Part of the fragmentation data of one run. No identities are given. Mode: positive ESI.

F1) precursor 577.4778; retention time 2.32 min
577.4808 100, 559.4726 43, 541.4526 9, 435.3533 9, 391.3595 12, 375.3536 4, 357.3588 3, 263.2375 3, 185.1197 4, 121.1042 4

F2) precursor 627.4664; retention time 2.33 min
627.4734 100, 625.4661 1, 610.2333 1, 592.4763 2, 543.3398 2, 526.3621 11, 104.1076 30, 60.0865 1

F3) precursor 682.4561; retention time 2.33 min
682.4609 12, 635.2090 4, 622.3353 100, 605.1926 9, 562.3093 13, 554.3314 47, 524.7828 4, 506.2813 3, 503.2456 3, 104.1074 6

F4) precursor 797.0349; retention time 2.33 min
797.0356 100, 785.4261 4, 640.3293 4, 547.3384 4, 546.3543 82, 524.3706 66, 506.3562 12, 487.2810 21, 386.0606 4, 104.1091 5

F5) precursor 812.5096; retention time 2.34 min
812.5108 100, 713.2758 2, 550.8437 2, 546.3296 2, 524.3994 2, 524.3674 22, 506.3537 5, 506.3252 3, 184.0731 5, 104.1061 4

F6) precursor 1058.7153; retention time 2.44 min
1058.7206 100, 1047.7478 9, 997.5760 4, 997.5466 4, 776.4847 3, 562.3200 3, 547.3558 3, 546.3528 8, 524.3740 6, 482.3275 3

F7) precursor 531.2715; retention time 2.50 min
531.2729 100, 472.3058 8, 411.2028 3, 411.1834 3, 397.2014 10, 321.2144 4, 307.1163 6, 263.1301 6, 133.0653 11, 119.0860 35

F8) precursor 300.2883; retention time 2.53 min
283.2641 100, 283.1800 21, 283.1586 42, 265.1948 81, 188.0066 37, 187.0000 46, 163.1472 24, 133.1040 22, 130.9426 69, 57.0726 28

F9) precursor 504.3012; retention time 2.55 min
461.2791 60, 461.2539 100, 443.2559 63, 377.0946 23, 341.3114 29, 324.1747 30, 322.0314 21, 321.0279 42, 223.1863 9, 147.0187 14

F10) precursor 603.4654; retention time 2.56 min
567.4690 4, 483.1772 10, 434.1573 11, 377.1031 3, 323.2951 2, 323.2708 7, 321.2086 100, 321.1645 2, 100.1146 3

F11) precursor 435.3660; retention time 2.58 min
375.2404 100, 239.1501 30, 157.1007 32, 133.0880 26

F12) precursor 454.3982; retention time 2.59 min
454.4005 100, 437.3692 82, 419.3629 29, 401.3489 18, 391.3617 31, 336.1819 18, 241.1547 43, 240.1491 62, 239.1488 21, 133.0846 16

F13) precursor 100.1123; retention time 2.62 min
100.1140 80, 83.0866 74, 58.0667 6, 55.0571 100, 53.0417 6

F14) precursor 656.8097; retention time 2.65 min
656.8080 18, 654.3316 13, 640.3162 32, 639.3074 69, 637.3029 100, 584.2479 9, 583.2538 18, 582.2481 6, 581.2435 40, 525.1788 9

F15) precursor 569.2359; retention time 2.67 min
533.4624 68, 509.2554 100

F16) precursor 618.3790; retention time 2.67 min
618.3806 100, 601.4507 1, 558.3638 2, 531.2983 3, 531.2829 7, 340.2497 4, 338.2364 4, 337.2293 4, 119.0877 2, 88.1122 30

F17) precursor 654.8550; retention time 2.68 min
638.3098 100, 637.3053 58, 582.2463 34, 581.2435 32, 526.1821 9, 525.1791 10, 393.0857 3, 337.0232 4

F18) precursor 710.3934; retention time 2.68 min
710.3947 100, 637.3557 1, 637.3022 17, 637.2488 1, 581.2516 11, 581.2282 1, 525.1735 3, 393.0815 1, 74.0982 8

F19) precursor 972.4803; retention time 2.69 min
972.4767 19, 655.3354 3, 654.3300 27, 638.3083 11, 637.3040 100, 581.2419 18, 525.1793 3

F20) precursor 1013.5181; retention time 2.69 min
1013.5241 33, 975.4490 8, 974.9319 23, 737.4130 8, 736.4081 93, 654.3344 21, 638.3069 8, 637.3021 100, 581.2386 18, 376.3210 5

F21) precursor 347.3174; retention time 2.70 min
330.0255 28, 330.0063 84, 254.0002 56, 227.0592 70, 214.0506 34, 175.9946 21, 174.9943 21, 151.0929 100, 98.9805 58, 89.0585 48

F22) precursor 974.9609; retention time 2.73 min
974.9552 64, 966.4368 4, 660.2952 6, 659.2845 79, 654.3314 19, 639.3083 8, 638.3188 5, 638.2963 8, 637.3025 100, 581.2430 15

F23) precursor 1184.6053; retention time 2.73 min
1184.5947 53, 654.3536 2, 654.3278 4, 637.3058 15, 548.2977 8, 531.2728 100, 411.1800 3, 397.1990 6, 119.0862 3

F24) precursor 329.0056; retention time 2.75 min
329.0056 84, 252.9986 34, 251.0020 29, 224.9669 2, 177.0111 4, 176.9895 20, 175.0179 2, 174.9918 41, 98.9847 100

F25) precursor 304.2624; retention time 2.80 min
304.2593 100, 287.2225 7, 287.1493 15, 244.0106 7, 231.0880 7, 199.1678 18, 183.9547 10, 113.0598 71, 111.1170 13, 69.0712 6

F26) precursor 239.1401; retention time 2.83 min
239.1384 100, 197.1521 12, 197.1369 11, 180.9818 11, 170.0825 9, 163.0757 45, 110.0286 13, 105.0309 27, 84.0846 13, 77.0398 9

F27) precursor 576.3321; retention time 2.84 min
576.3318 53, 558.4536 4, 531.2713 100, 411.1777 6, 397.2002 12, 307.1140 4, 263.1282 10, 133.0638 6, 119.0856 28

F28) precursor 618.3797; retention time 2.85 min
618.3743 100, 616.4249 1, 558.3465 1, 531.2795 4, 88.1124 39, 88.0758 1

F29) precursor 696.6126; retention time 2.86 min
696.6131 100, 636.4562 36, 636.3939 2, 581.5396 2, 355.2155 3, 317.2599 3, 309.2851 4, 281.2492 6, 100.1112 10, 59.0627 2

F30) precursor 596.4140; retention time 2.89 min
596.4109 100, 579.4868 19, 578.4911 6, 578.4749 5, 561.4850 56, 543.4728 20, 543.3612 7, 403.3556 45, 279.2354 4, 137.0571 10

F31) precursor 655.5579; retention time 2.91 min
655.5570 56, 653.4858 2, 638.3069 100, 595.4094 2, 582.2471 38, 526.1791 10, 525.1753 4, 444.3490 4, 394.0900 3, 59.0634 5

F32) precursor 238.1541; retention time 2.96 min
238.1551 100, 221.1549 28, 196.1463 18, 160.0389 22, 155.0806 16, 154.0996 16, 137.0346 10, 95.0195 12, 84.0785 8, 59.0512 7

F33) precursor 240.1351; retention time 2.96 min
240.1359 100, 198.1344 15, 198.0812 6, 184.1351 2, 181.0113 2, 180.9775 11, 164.0730 2, 127.0870 65, 114.0308 3, 85.0416 35

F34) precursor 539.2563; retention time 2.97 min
539.2546 100, 483.1884 16, 253.1163 3, 231.0803 7, 175.0130 9, 159.0796 42, 144.0645 3, 133.0719 3, 131.0872 7, 107.0476 3

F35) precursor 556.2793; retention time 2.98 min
556.2763 11, 539.2560 100, 539.1544 6, 483.1917 15, 373.1007 18, 371.1061 9, 357.0693 13, 231.0787 6, 175.0146 6, 159.0797 20

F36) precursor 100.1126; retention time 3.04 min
100.1141 84, 83.0873 74, 58.0693 5, 55.0577 100, 53.0419 3

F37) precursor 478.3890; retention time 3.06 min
478.3950 60, 443.3337 6, 418.2310 3, 391.2912 10, 88.1133 100

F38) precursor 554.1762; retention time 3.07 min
554.1760 22, 537.1520 7, 519.1437 4, 371.1011 100, 355.0705 68, 297.0816 6, 281.0505 19, 266.9993 19, 223.0628 22, 207.0313 11

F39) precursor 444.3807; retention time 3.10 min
444.3774 41, 427.3016 5, 409.3618 19, 381.3725 48, 324.2321 100, 315.1911 21, 315.1746 13, 132.1358 11, 121.0609 8, 59.0640 19

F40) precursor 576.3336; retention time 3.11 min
576.3281 40, 531.2726 100, 397.2207 11, 397.1993 11, 307.1206 7, 263.1425 7, 263.1250 11, 235.1511 7, 133.0661 6, 119.0864 28

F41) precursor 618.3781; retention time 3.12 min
618.3806 100, 498.2055 4, 496.1898 12, 454.1858 14, 338.2517 1, 338.2322 2, 337.2297 6, 88.1121 49

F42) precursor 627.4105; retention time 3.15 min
627.4144 94, 610.4048 17, 610.3704 3, 609.4733 3, 434.4191 3, 434.3945 4, 434.3762 12, 432.3968 5, 219.1745 100, 167.0724 3

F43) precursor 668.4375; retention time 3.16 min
608.5021 100, 608.4092 6, 607.4902 9, 384.2508 8, 383.2513 17, 327.2952 6, 324.2274 70, 323.2260 89, 310.2129 59, 309.2128 81

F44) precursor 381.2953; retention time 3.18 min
381.2950 100, 323.2375 12, 323.2196 15, 127.0872 4

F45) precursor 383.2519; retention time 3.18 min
383.2540 48, 323.2256 100

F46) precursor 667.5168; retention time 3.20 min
667.5189 100, 607.4977 9, 383.2467 3, 323.2261 11, 309.2110 21

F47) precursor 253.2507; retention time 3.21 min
236.1726 100, 211.1532 21, 211.1431 52, 211.1107 55, 151.0248 18, 127.0955 52, 109.1029 20, 95.0902 28, 67.0633 35, 57.0737 29

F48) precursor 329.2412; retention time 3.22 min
329.2429 100, 312.3081 5, 269.2021 2, 252.9971 14, 251.0042 11, 176.9922 11, 174.9990 9, 174.9881 9, 98.9846 40, 62.9668 1

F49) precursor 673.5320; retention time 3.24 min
673.5374 54, 613.5018 10, 613.4207 5, 389.2599 6, 367.2831 18, 329.2434 100, 315.2393 3

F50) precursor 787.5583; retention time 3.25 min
787.5528 100, 727.5375 30, 667.5428 5, 667.5092 8, 635.4990 6, 443.3483 4, 443.2661 65, 383.2477 5, 323.2306 4, 309.2094 15

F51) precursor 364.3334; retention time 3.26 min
347.3032 57, 346.3030 6, 329.2950 100, 328.2949 5, 327.2916 9, 323.2531 5, 323.2250 84, 273.2634 5, 255.2572 13, 253.2607 7

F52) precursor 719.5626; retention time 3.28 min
719.5590 22, 677.3129 8, 675.4885 31, 659.4426 11, 659.2688 76, 599.5251 11, 413.2600 100, 413.2279 9, 329.2354 37, 184.0751 33

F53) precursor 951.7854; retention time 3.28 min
951.7779 14, 891.7712 16, 891.5930 5, 667.5111 100, 607.4943 15, 383.2482 2, 323.2216 12, 309.2027 6

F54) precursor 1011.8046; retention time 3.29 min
951.7734 46, 951.7266 64, 951.6895 50, 951.6569 18, 951.6024 24, 929.7604 24, 727.5429 26, 727.4559 26, 705.4543 36, 667.5185 100

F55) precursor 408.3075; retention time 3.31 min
408.3099 71, 391.2813 53, 362.2993 16, 266.1724 26, 250.1768 95, 221.1745 59, 220.1654 12, 167.0359 15, 149.0223 100, 81.0199 15

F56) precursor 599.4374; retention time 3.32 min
582.3821 11, 581.4448 2, 221.1808 37, 220.1774 100, 219.1734 99, 204.1477 3, 203.1405 2

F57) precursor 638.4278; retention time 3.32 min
638.4285 100, 582.2887 3, 582.2340 1, 578.1986 1, 526.2161 1, 354.1889 1, 297.1258 1, 59.0630 16

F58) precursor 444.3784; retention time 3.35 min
444.3820 100, 427.3784 11, 427.3052 21, 384.2780 9, 384.2471 21, 324.2292 66, 323.2246 27, 315.1898 11, 185.1188 10, 59.0631 44

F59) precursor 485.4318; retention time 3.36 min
485.4322 100, 450.3999 7, 432.3995 6, 425.3055 7, 425.2289 13, 384.2467 6, 326.2881 8, 324.2260 20, 268.3005 6, 100.1117 43

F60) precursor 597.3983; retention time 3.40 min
597.3979 58, 580.4998 5, 580.3768 5, 562.4905 15, 553.2422 3, 544.4854 2, 319.2232 7, 281.2453 3, 219.1736 100, 203.1418 2

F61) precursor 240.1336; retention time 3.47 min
240.1345 100, 223.1730 9, 223.0928 4, 198.1257 6, 198.0901 13, 149.0247 26, 127.0868 52, 85.0410 32

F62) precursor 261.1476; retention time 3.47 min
220.0957 16, 200.9463 15, 159.0505 31, 159.0364 27, 159.0054 13, 141.0413 13, 141.0026 25, 140.9651 21, 99.9792 43, 98.9751 100

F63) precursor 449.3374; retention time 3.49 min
449.3390 100, 366.1858 2, 59.0629 67

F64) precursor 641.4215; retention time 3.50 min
641.4128 25, 624.4172 3, 624.3964 2, 582.3895 11, 458.4057 4, 219.1734 100, 203.1407 3

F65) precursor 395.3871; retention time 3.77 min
181.1559 27, 152.0332 99, 151.0289 49, 125.1338 67, 123.1197 100, 109.1019 21, 71.0874 68, 57.0746 30, 55.0567 45

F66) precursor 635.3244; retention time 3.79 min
635.3282 100, 579.2675 20, 523.2001 14, 467.1375 8, 335.1749 2, 279.1109 2, 241.1914 1, 223.0546 3, 219.1732 4, 163.1113 4

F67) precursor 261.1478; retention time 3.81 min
261.1514 13, 201.1021 12, 201.0640 34, 160.0346 24, 159.0327 30, 158.9981 19, 141.0087 9, 140.0031 28, 99.9803 24, 98.9763 100

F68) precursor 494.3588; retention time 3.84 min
494.3574 100, 477.2983 6, 476.3545 6, 464.1805 7, 434.2902 31, 374.2697 21, 340.3567 20, 322.3446 26, 103.1359 4, 102.1283 9

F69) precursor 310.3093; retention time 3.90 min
310.3101 100, 293.2100 3, 293.1785 12, 268.1369 2, 250.1789 2, 237.1059 6, 208.1115 1, 207.0906 2, 101.0612 2, 84.0820 2

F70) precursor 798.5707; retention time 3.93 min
798.5636 65, 780.5542 100, 391.2842 78, 279.1591 8, 261.1472 4, 184.0729 22, 167.0343 5, 149.0233 17

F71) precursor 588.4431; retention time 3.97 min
588.4383 100, 571.4168 14, 528.3898 1, 459.2959 2, 441.2903 2, 313.2375 42, 240.0979 1, 201.1114 5, 184.0695 1, 129.0541 3

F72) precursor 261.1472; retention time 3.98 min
201.0949 34, 201.0624 24, 201.0173 47, 160.0020 22, 159.0307 21, 141.0403 42, 141.0055 22, 140.0002 32, 99.9804 30, 98.9767 100

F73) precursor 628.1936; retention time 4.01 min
628.1939 67, 445.1208 29, 429.0900 16, 371.1008 100, 355.0698 91, 341.0170 19, 297.0832 11, 281.0516 22, 266.9987 25, 223.0623 25

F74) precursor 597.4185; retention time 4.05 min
597.4164 100, 580.4811 3, 580.2731 8, 580.2406 2, 562.4834 15, 544.4793 3, 413.2613 3, 319.1951 12, 317.2084 2, 317.1794 12

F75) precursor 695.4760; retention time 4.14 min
695.4827 40, 678.4534 30, 635.4146 7, 635.2220 4, 580.5347 100, 489.1761 12, 433.1135 6, 242.1126 5, 219.1728 61, 163.1117 5

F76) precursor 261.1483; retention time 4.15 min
220.0596 4, 201.0095 18, 200.9704 11, 160.0340 19, 160.0008 6, 141.0319 15, 141.0018 37, 140.0067 13, 99.9801 24, 98.9752 100

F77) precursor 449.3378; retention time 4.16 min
449.3356 100, 389.2805 3, 59.0636 77

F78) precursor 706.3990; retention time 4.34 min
706.3989 100, 621.4182 6, 185.0798 1, 184.0685 4, 88.1135 19

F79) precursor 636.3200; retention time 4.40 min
636.3222 12, 619.2943 100, 589.2800 12

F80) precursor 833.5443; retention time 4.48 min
833.5475 100, 816.5156 25, 773.6342 7, 760.4509 24, 704.3950 34, 686.3963 11, 542.2892 6, 495.2727 7, 436.3011 9, 219.1753 17

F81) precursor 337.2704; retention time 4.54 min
303.3045 23, 295.1289 23, 276.9946 17, 216.9539 100, 214.9622 5

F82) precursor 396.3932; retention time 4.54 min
351.3409 6, 338.3427 23, 321.3210 6, 59.0626 100, 58.9021 5

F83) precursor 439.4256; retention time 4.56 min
439.4213 54, 376.2915 28, 338.3368 61, 239.1566 9, 214.9663 22, 102.1420 13, 102.1274 73, 102.0930 100, 101.1194 24, 100.1134 16

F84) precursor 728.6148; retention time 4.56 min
391.2831 100, 279.1608 11, 261.1481 11, 167.0349 14, 149.0240 36, 113.1350 5

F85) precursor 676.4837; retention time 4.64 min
676.4935 100, 659.4462 1, 641.3768 2, 616.1736 19, 529.2449 1, 422.0652 1, 339.2795 3, 227.0826 2, 186.0825 1, 184.0724 23

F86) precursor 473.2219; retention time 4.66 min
473.2213 43, 417.1587 100, 361.0958 14, 305.0328 6, 229.0019 6, 210.9906 5, 165.0307 6, 147.1164 5, 147.0203 15, 117.0098 2

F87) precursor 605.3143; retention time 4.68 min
605.3096 100, 545.2291 2, 485.2185 2, 399.1418 6, 337.1965 2, 269.1297 6, 251.1208 1, 225.0850 1, 225.0654 2, 133.1558 1

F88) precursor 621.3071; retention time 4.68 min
621.3083 100, 619.3311 2, 565.2483 20, 509.1808 28, 453.1186 7, 397.0624 2, 335.1753 5, 279.1128 5, 271.2061 4, 223.0527 6

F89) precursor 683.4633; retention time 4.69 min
624.4299 100, 623.4458 9, 623.3106 75, 622.3192 27, 511.2069 8, 510.1885 8, 500.4549 63, 500.4273 9, 413.2481 12, 146.9832 6

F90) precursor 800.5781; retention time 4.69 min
800.5724 74, 782.5645 100, 184.0724 21

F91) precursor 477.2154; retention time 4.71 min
477.2188 5, 417.1595 100, 361.0962 37, 335.1769 55, 305.0352 12, 279.1147 26, 271.2051 17, 243.1751 4, 223.0517 14, 215.1424 10

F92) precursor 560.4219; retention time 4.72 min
560.4200 100, 332.1797 1, 208.2084 1, 165.0912 3, 100.1166 2, 88.1245 5, 88.1129 31

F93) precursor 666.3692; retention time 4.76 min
666.3660 100, 621.3078 89, 565.2451 7, 509.1847 10, 453.1215 3, 433.1516 3, 335.1785 2

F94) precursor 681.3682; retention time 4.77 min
681.3685 7, 621.3083 100, 565.2462 44, 509.1844 43, 453.1227 15, 335.1773 14, 279.1149 9, 271.2060 8, 223.0521 7, 215.1429 3

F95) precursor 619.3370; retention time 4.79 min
509.1785 28, 397.2657 100

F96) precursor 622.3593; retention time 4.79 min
566.2518 82, 565.2484 15, 510.1891 100, 509.1859 41, 454.1263 27, 453.1232 17, 336.1813 20, 335.1784 15, 279.1155 15, 223.0522 17

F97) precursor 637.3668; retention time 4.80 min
621.3104 100, 620.3081 6, 581.2856 5, 581.2253 3, 565.2516 33, 509.1824 25, 469.1166 3, 453.1135 4, 335.1850 4, 279.1143 3

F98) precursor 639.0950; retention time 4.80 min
622.3135 100, 621.3107 8, 566.2518 31, 565.2485 7, 510.1888 30, 509.1862 15, 454.1260 9, 453.1228 6, 336.1815 6, 335.1777 5

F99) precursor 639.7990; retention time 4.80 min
623.3175 36, 622.3134 100, 567.2540 5, 566.2496 21, 511.1930 5, 510.1898 26, 509.1854 9, 454.1257 6, 336.1815 4, 223.0520 4

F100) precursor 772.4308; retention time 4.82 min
772.4328 5, 638.3364 36, 621.3084 100, 565.2474 12, 509.1888 6, 335.1782 3, 184.0714 2

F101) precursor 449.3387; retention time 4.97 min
449.3322 100, 350.3311 6, 59.0733 10, 59.0630 54

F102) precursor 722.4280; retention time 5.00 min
722.4249 100, 720.1315 1, 621.3246 5, 621.2994 7, 565.2418 1, 509.2054 1, 184.0705 2, 102.1294 16, 100.1198 2, 100.1108 1

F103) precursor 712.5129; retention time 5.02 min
712.5118 100, 699.5468 10, 653.3821 7, 630.4547 4, 597.4742 7, 549.3830 2, 184.0731 3, 88.1157 15

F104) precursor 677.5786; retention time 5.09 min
659.5372 4, 186.0770 15, 185.0759 34, 184.0728 100, 124.9994 2

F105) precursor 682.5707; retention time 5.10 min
680.3696 10, 623.4872 94, 623.4664 41, 622.4777 17, 622.3359 13, 622.3058 54, 621.3196 12, 499.4863 100, 498.4855 27, 475.4634 8

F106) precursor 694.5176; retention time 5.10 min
694.5161 100, 665.4992 3, 664.9806 8, 579.5735 2, 579.5350 22, 492.4910 4, 492.4701 6, 474.4752 8, 474.4567 5, 280.2545 3

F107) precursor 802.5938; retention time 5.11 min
802.5908 75, 784.5826 100, 184.0725 17

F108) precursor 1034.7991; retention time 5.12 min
1034.8062 42, 974.4914 18, 698.5362 10, 697.5363 91, 644.3016 100, 643.3129 14, 643.2699 14, 638.4356 5, 414.2747 8, 413.2595 28

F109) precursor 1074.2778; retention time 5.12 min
1074.2620 66, 1014.5354 13, 1014.4814 13, 1012.4078 52, 970.4992 13, 970.4443 51, 776.4848 34, 698.5212 97, 697.5256 100, 638.4391 31

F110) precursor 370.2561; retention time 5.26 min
370.2564 100, 361.2553 5, 361.2448 16, 262.2562 40, 222.0266 15, 209.1820 7, 181.0822 2, 162.9458 46, 118.9201 8

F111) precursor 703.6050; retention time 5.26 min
685.5550 5, 186.0774 14, 185.0764 32, 184.0736 100, 125.0001 3

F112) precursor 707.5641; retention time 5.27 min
707.5645 100, 648.4958 22, 524.4995 17, 518.4976 1, 500.4852 1, 494.4965 1, 494.4792 1, 184.0743 1

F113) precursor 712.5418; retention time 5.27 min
712.5400 100, 701.5742 14, 701.5509 36, 695.4976 19, 683.0098 16, 664.4832 11, 653.4725 21, 540.4769 24, 518.4960 18, 184.0756 17

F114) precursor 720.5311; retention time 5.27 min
720.5326 100, 703.4500 9, 690.9868 6, 621.3094 3, 518.5012 6, 500.4811 8, 220.1763 3, 219.1749 7, 184.0717 4, 100.1126 3

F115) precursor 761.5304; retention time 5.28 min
761.5250 65, 731.5204 26, 724.5484 12, 723.5482 62, 703.5735 100, 702.5731 30, 664.4713 25, 540.4793 39, 219.1766 24, 184.0751 24

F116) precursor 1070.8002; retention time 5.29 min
1070.7954 100, 1040.6248 4, 863.5061 3, 724.5219 13, 723.5452 15, 720.5279 5, 690.9991 3, 680.4195 3, 680.3837 4, 680.3459 3

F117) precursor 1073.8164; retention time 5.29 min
1073.8320 31, 724.5488 23, 723.5394 100, 707.5530 4, 665.4758 3, 664.4744 33, 105.1270 3

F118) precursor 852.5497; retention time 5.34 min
835.5336 16, 834.6016 60, 575.5038 100, 184.0731 12

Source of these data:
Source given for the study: Homo sapiens
Title: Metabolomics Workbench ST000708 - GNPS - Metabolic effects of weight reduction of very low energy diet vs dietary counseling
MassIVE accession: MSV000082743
